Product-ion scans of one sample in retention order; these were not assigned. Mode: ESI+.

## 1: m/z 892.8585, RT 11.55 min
875.837 | 145 / 647.631 | 75 / 621.615 | 585 / 619.598 | 999 / 605.549 | 164 / 593.573 | 464 / 592.537 | 55 / 591.531 | 224 / 577.519 | 132 / 549.489 | 117

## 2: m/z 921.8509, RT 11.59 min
921.853 | 999 / 650.591 | 101 / 649.589 | 44 / 648.593 | 37 / 647.591 | 14 / 634.587 | 16 / 624.576 | 31 / 623.573 | 17 / 622.558 | 221 / 621.558 | 84 / 620.566 | 24 / 619.565 | 10 / 606.551 | 17 / 605.544 | 12 / 575.496 | 10 / 369.352 | 11 / 59.063 | 43

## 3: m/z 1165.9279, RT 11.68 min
1165.918 | 999 / 1130.907 | 60 / 1100.868 | 28 / 1084.853 | 30 / 1020.882 | 41 / 993.870 | 47 / 195.036 | 677 / 116.968 | 30

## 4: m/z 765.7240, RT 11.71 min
765.717 | 999 / 624.520 | 227 / 580.535 | 912 / 579.526 | 118 / 578.537 | 39 / 494.424 | 42 / 397.358 | 43 / 369.356 | 141 / 59.062 | 325

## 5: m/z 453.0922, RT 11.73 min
453.095 | 231 / 259.064 | 999 / 217.018 | 280

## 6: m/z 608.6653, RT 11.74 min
538.587 | 136 / 522.593 | 41 / 520.577 | 892 / 414.267 | 77 / 310.343 | 43 / 282.315 | 999 / 268.303 | 60 / 217.019 | 50

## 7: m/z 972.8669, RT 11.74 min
972.858 | 999 / 914.820 | 15 / 673.656 | 26 / 673.584 | 316 / 649.630 | 15 / 649.590 | 103 / 648.626 | 18 / 369.353 | 19 / 88.077 | 16

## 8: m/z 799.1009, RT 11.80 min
799.101 | 182 / 605.072 | 339 / 411.046 | 999 / 217.018 | 605

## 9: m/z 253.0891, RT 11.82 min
253.089 | 117 / 195.036 | 999 / 134.979 | 67 / 116.969 | 784 / 59.064 | 431

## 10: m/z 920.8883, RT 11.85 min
907.791 | 45 / 907.762 | 51 / 907.736 | 40 / 903.885 | 117 / 903.842 | 53 / 649.655 | 147 / 647.630 | 999 / 623.525 | 55 / 621.614 | 651 / 621.564 | 51 / 619.603 | 93 / 577.519 | 168 / 575.498 | 131 / 549.473 | 44 / 369.348 | 46

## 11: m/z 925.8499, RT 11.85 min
925.840 | 999 / 922.841 | 6 / 908.790 | 45 / 865.565 | 12 / 782.573 | 5 / 653.616 | 5 / 652.600 | 49 / 651.620 | 8 / 651.601 | 18 / 651.580 | 7 / 628.538 | 20 / 626.597 | 14 / 626.521 | 6 / 625.588 | 8 / 625.565 | 13 / 625.508 | 8 / 604.524 | 27 / 602.531 | 18 / 601.507 | 15 / 578.522 | 13 / 566.084 | 6 / 453.126 | 6 / 370.362 | 6 / 370.340 | 6 / 369.367 | 6 / 369.347 | 15 / 339.291 | 8

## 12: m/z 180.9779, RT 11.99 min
180.980 | 450 / 163.074 | 113 / 153.071 | 122 / 152.062 | 340 / 150.986 | 327 / 140.002 | 140 / 139.969 | 303 / 139.926 | 70 / 138.977 | 313 / 135.109 | 114 / 123.095 | 131 / 122.981 | 273 / 121.125 | 433 / 120.965 | 563 / 105.033 | 242 / 103.960 | 90 / 103.113 | 90 / 98.976 | 999 / 98.896 | 88 / 97.965 | 58 / 92.933 | 199 / 79.945 | 79 / 79.074 | 263 / 79.053 | 131 / 78.956 | 79 / 63.931 | 268 / 63.927 | 47 / 62.933 | 117 / 61.068 | 381 / 55.062 | 44 / 54.987 | 44

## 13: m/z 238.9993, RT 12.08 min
239.000 | 999 / 222.162 | 30 / 221.156 | 32 / 197.041 | 566 / 196.041 | 217 / 195.033 | 64 / 180.980 | 62 / 179.031 | 27 / 163.075 | 300 / 160.988 | 27 / 153.992 | 23 / 152.889 | 23 / 135.984 | 30 / 134.978 | 44 / 118.977 | 61 / 117.972 | 225 / 116.969 | 553 / 114.952 | 25 / 105.034 | 166 / 88.939 | 53 / 80.949 | 54 / 77.041 | 26 / 59.052 | 62

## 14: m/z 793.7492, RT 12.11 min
793.738 | 999 / 735.568 | 33 / 734.554 | 8 / 652.538 | 53 / 649.751 | 23 / 608.559 | 11 / 576.501 | 9 / 550.485 | 30 / 549.483 | 12 / 548.490 | 8 / 548.471 | 30 / 547.494 | 7 / 547.465 | 11 / 524.456 | 8 / 522.460 | 93 / 521.468 | 21 / 520.458 | 7 / 520.417 | 7 / 519.444 | 9 / 494.426 | 31 / 493.426 | 13 / 493.400 | 11 / 383.360 | 14 / 184.073 | 8 / 59.063 | 169

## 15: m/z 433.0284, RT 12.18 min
433.025 | 422 / 372.943 | 44 / 345.062 | 59 / 314.988 | 52 / 269.001 | 82 / 263.051 | 42 / 239.090 | 242 / 238.999 | 999 / 238.085 | 149 / 237.082 | 127 / 217.020 | 135 / 197.040 | 83 / 196.041 | 83 / 195.037 | 224 / 186.995 | 40 / 116.968 | 95

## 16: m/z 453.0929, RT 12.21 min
453.092 | 304 / 259.065 | 999 / 217.019 | 335

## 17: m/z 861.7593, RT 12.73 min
861.761 | 999 / 853.719 | 23 / 844.746 | 10 / 844.643 | 13 / 814.857 | 15 / 801.876 | 22 / 801.812 | 34 / 801.524 | 12 / 801.456 | 12 / 801.388 | 10 / 799.883 | 22 / 779.519 | 10 / 778.524 | 10 / 754.532 | 12 / 741.787 | 9 / 717.560 | 9 / 604.543 | 19 / 603.521 | 9 / 601.513 | 11 / 590.525 | 46 / 589.514 | 15 / 588.500 | 18 / 587.503 | 17 / 576.513 | 31 / 576.496 | 19 / 575.494 | 13 / 564.504 | 29 / 562.487 | 64 / 561.477 | 45 / 550.499 | 13 / 549.473 | 12 / 478.321 | 9 / 369.344 | 15 / 339.298 | 8 / 195.037 | 9 / 59.063 | 52

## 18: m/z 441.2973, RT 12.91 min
441.297 | 999 / 424.254 | 11 / 406.250 | 8 / 406.236 | 8 / 397.143 | 11 / 383.308 | 85 / 381.233 | 25 / 381.057 | 5 / 381.013 | 45 / 380.952 | 35 / 380.881 | 14 / 364.195 | 25 / 359.239 | 27 / 339.218 | 10 / 336.994 | 10 / 321.210 | 109 / 321.048 | 6 / 320.951 | 12 / 315.156 | 13 / 314.986 | 10 / 298.955 | 9 / 295.171 | 11 / 260.953 | 12 / 259.064 | 38 / 247.177 | 9 / 247.123 | 9 / 247.089 | 12 / 238.998 | 9 / 217.019 | 76 / 195.037 | 32 / 153.003 | 12 / 134.993 | 7 / 128.953 | 10 / 100.113 | 9 / 59.063 | 27

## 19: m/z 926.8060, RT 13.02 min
926.811 | 999 / 909.786 | 45 / 866.556 | 12 / 732.554 | 25 / 629.543 | 26 / 627.532 | 145 / 605.543 | 10 / 603.533 | 229 / 601.517 | 25 / 575.499 | 11 / 339.288 | 26 / 289.252 | 10

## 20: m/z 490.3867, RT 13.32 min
490.386 | 999 / 432.117 | 92 / 296.136 | 102 / 238.087 | 408 / 237.082 | 405 / 196.039 | 102 / 195.036 | 326 / 116.967 | 46 / 100.113 | 781 / 83.087 | 63

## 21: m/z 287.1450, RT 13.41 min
287.143 | 999 / 270.278 | 292 / 270.253 | 47 / 270.214 | 298 / 270.169 | 47 / 269.197 | 70 / 269.155 | 58 / 269.014 | 87 / 252.967 | 102 / 252.202 | 113 / 228.910 | 43 / 227.039 | 128 / 227.018 | 214 / 204.956 | 66 / 203.139 | 51 / 200.200 | 70 / 195.001 | 119 / 193.004 | 138 / 184.992 | 266 / 182.965 | 72 / 167.021 | 92 / 166.988 | 60 / 166.963 | 129 / 152.947 | 70 / 150.954 | 113 / 146.912 | 146 / 141.943 | 51 / 139.003 | 63 / 128.955 | 56 / 116.968 | 607 / 113.060 | 499 / 108.907 | 52 / 106.966 | 118 / 104.993 | 175 / 100.115 | 53 / 59.063 | 128

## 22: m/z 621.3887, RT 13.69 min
621.392 | 999 / 619.408 | 15 / 613.380 | 18 / 612.876 | 168 / 604.358 | 17 / 603.030 | 47 / 561.248 | 9 / 561.192 | 24 / 556.269 | 11 / 538.257 | 21 / 526.219 | 21 / 445.020 | 11 / 427.274 | 13 / 427.012 | 126 / 413.258 | 9 / 411.042 | 27 / 353.219 | 12 / 324.905 | 12 / 309.192 | 16 / 238.998 | 9 / 232.989 | 43 / 221.138 | 15 / 217.017 | 39 / 199.125 | 8 / 195.035 | 21 / 177.111 | 49 / 175.099 | 7 / 133.086 | 77 / 89.061 | 35 / 87.046 | 10

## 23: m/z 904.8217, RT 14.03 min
904.824 | 999 / 887.802 | 21 / 631.563 | 27 / 605.544 | 426 / 604.536 | 180 / 603.534 | 171 / 577.516 | 28

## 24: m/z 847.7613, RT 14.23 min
847.757 | 999 / 830.758 | 25 / 830.714 | 17 / 789.601 | 32 / 787.939 | 9 / 743.445 | 18 / 685.438 | 13 / 683.831 | 12 / 665.810 | 11 / 662.600 | 38 / 647.501 | 13 / 604.533 | 26 / 603.548 | 15 / 602.522 | 18 / 578.515 | 24 / 576.504 | 218 / 575.503 | 96 / 574.488 | 42 / 550.511 | 21 / 550.481 | 37 / 549.488 | 44 / 548.478 | 138 / 547.474 | 82 / 545.466 | 15 / 272.298 | 13

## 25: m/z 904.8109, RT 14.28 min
887.786 | 40 / 631.559 | 75 / 605.544 | 999 / 604.535 | 456 / 603.532 | 415 / 577.517 | 81

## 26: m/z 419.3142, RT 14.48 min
419.313 | 999 / 384.283 | 26 / 361.216 | 39 / 358.971 | 24 / 358.950 | 92 / 340.938 | 28 / 332.996 | 30 / 314.986 | 380 / 299.009 | 42 / 298.954 | 25 / 293.173 | 73 / 275.162 | 137 / 257.001 | 31 / 254.983 | 24 / 239.003 | 37 / 237.082 | 32 / 225.085 | 40 / 217.017 | 43 / 195.036 | 205 / 167.034 | 32 / 149.024 | 578 / 127.149 | 95 / 116.968 | 51 / 85.103 | 66 / 71.087 | 129 / 57.073 | 39

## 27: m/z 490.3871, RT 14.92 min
490.386 | 999 / 455.367 | 45 / 455.342 | 50 / 432.117 | 152 / 430.234 | 53 / 391.302 | 28 / 326.010 | 59 / 296.137 | 132 / 295.139 | 32 / 254.083 | 37 / 238.085 | 380 / 237.082 | 326 / 196.041 | 101 / 195.035 | 286 / 116.966 | 43 / 100.113 | 633 / 83.088 | 87

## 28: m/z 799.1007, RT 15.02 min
799.103 | 168 / 605.073 | 302 / 587.062 | 45 / 411.047 | 999 / 217.018 | 599

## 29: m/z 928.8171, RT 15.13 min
928.828 | 999 / 925.913 | 15 / 911.827 | 31 / 911.781 | 26 / 910.649 | 17 / 893.643 | 15 / 893.598 | 15 / 850.711 | 14 / 843.573 | 16 / 734.607 | 15 / 734.565 | 29 / 631.556 | 18 / 629.545 | 310 / 627.550 | 18 / 605.547 | 51 / 604.543 | 18 / 603.531 | 180 / 601.526 | 15 / 593.274 | 13 / 100.115 | 18

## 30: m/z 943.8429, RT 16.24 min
943.839 | 999 / 926.607 | 16 / 59.063 | 54

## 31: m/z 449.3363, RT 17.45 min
449.341 | 999 / 407.113 | 53 / 404.957 | 47 / 391.056 | 50 / 388.991 | 90 / 368.336 | 47 / 361.028 | 100 / 345.027 | 60 / 328.918 | 46 / 321.014 | 49 / 284.901 | 39 / 263.010 | 51 / 255.095 | 48 / 255.000 | 65 / 253.089 | 70 / 238.997 | 42 / 197.041 | 60 / 196.040 | 70 / 195.035 | 222 / 116.969 | 61 / 59.063 | 918

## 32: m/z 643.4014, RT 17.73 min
643.402 | 999 / 641.359 | 11 / 635.395 | 8 / 634.891 | 184 / 626.372 | 37 / 608.565 | 24 / 583.063 | 14 / 478.989 | 31 / 448.990 | 38 / 397.243 | 8 / 396.990 | 20 / 314.986 | 11 / 309.190 | 8 / 265.166 | 17 / 253.090 | 24 / 243.151 | 10 / 221.138 | 28 / 199.124 | 8 / 195.036 | 17 / 177.112 | 53 / 133.086 | 78 / 89.061 | 43

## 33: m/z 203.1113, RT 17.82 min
203.110 | 278 / 185.093 | 76 / 167.081 | 74 / 161.065 | 172 / 161.032 | 59 / 155.080 | 50 / 143.056 | 698 / 143.035 | 48 / 143.019 | 205 / 125.071 | 80 / 120.964 | 72 / 119.019 | 97 / 111.005 | 102 / 101.950 | 114 / 101.009 | 999 / 82.999 | 932

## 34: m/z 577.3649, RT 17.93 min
577.365 | 999 / 568.852 | 241 / 560.337 | 39 / 524.839 | 23 / 415.249 | 12 / 391.003 | 10 / 353.215 | 13 / 243.152 | 19 / 221.139 | 37 / 199.128 | 20 / 195.035 | 43 / 177.128 | 16 / 177.112 | 60 / 175.096 | 12 / 155.099 | 15 / 133.087 | 111 / 131.068 | 11 / 89.060 | 64 / 87.043 | 10

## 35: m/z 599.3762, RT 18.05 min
599.379 | 999 / 597.466 | 12 / 591.370 | 21 / 590.866 | 225 / 582.357 | 32 / 496.933 | 9 / 478.902 | 14 / 441.269 | 11 / 418.961 | 11 / 374.971 | 18 / 353.217 | 13 / 317.702 | 10 / 309.189 | 12 / 265.169 | 14 / 243.152 | 15 / 221.139 | 35 / 199.126 | 14 / 177.112 | 84 / 155.098 | 15 / 133.086 | 116 / 89.061 | 59

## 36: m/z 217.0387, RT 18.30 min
174.939 | 80 / 173.076 | 57 / 158.012 | 310 / 157.018 | 222 / 116.992 | 44 / 114.919 | 212 / 98.976 | 999 / 71.952 | 55

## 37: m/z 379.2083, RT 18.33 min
319.004 | 70 / 298.953 | 69 / 280.100 | 62 / 276.972 | 61 / 275.009 | 63 / 274.978 | 41 / 258.958 | 456 / 257.967 | 67 / 257.001 | 136 / 256.966 | 206 / 232.965 | 114 / 216.948 | 64 / 214.954 | 999 / 196.945 | 97 / 172.944 | 83 / 154.933 | 98 / 149.024 | 52

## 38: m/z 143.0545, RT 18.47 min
126.094 | 544 / 125.105 | 171 / 125.068 | 685 / 119.014 | 84 / 113.967 | 163 / 109.066 | 480 / 101.949 | 721 / 101.010 | 602 / 101.002 | 154 / 96.070 | 625 / 84.083 | 70 / 83.998 | 140 / 82.999 | 999 / 55.957 | 172 / 55.062 | 95 / 54.987 | 57

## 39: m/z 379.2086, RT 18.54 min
319.001 | 60 / 318.955 | 51 / 280.096 | 49 / 276.968 | 76 / 275.011 | 102 / 258.965 | 392 / 257.969 | 51 / 257.002 | 127 / 256.965 | 226 / 232.964 | 86 / 216.949 | 45 / 214.954 | 999 / 196.943 | 114 / 172.943 | 81 / 154.932 | 88 / 149.022 | 69

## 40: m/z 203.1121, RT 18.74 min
203.110 | 193 / 185.092 | 114 / 173.116 | 53 / 167.084 | 155 / 161.065 | 199 / 155.082 | 60 / 143.055 | 538 / 143.036 | 81 / 143.019 | 293 / 125.070 | 77 / 119.018 | 84 / 111.003 | 73 / 102.969 | 70 / 101.972 | 50 / 101.950 | 81 / 101.009 | 999 / 82.999 | 769

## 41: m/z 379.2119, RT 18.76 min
319.002 | 65 / 280.097 | 61 / 276.975 | 50 / 275.011 | 79 / 258.961 | 375 / 257.969 | 59 / 257.001 | 146 / 256.963 | 274 / 232.963 | 89 / 214.953 | 999 / 196.943 | 107 / 172.942 | 80 / 154.932 | 72 / 149.023 | 63

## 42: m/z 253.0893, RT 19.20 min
253.089 | 105 / 195.036 | 999 / 134.979 | 57 / 116.968 | 698 / 59.063 | 410

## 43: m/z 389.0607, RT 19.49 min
389.065 | 60 / 371.055 | 201 / 195.036 | 999 / 134.979 | 43 / 116.968 | 304

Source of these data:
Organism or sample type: Homo sapiens
Strain: Huh-7
Method: positive mode QTOF
Material: cultured liver cells
Study: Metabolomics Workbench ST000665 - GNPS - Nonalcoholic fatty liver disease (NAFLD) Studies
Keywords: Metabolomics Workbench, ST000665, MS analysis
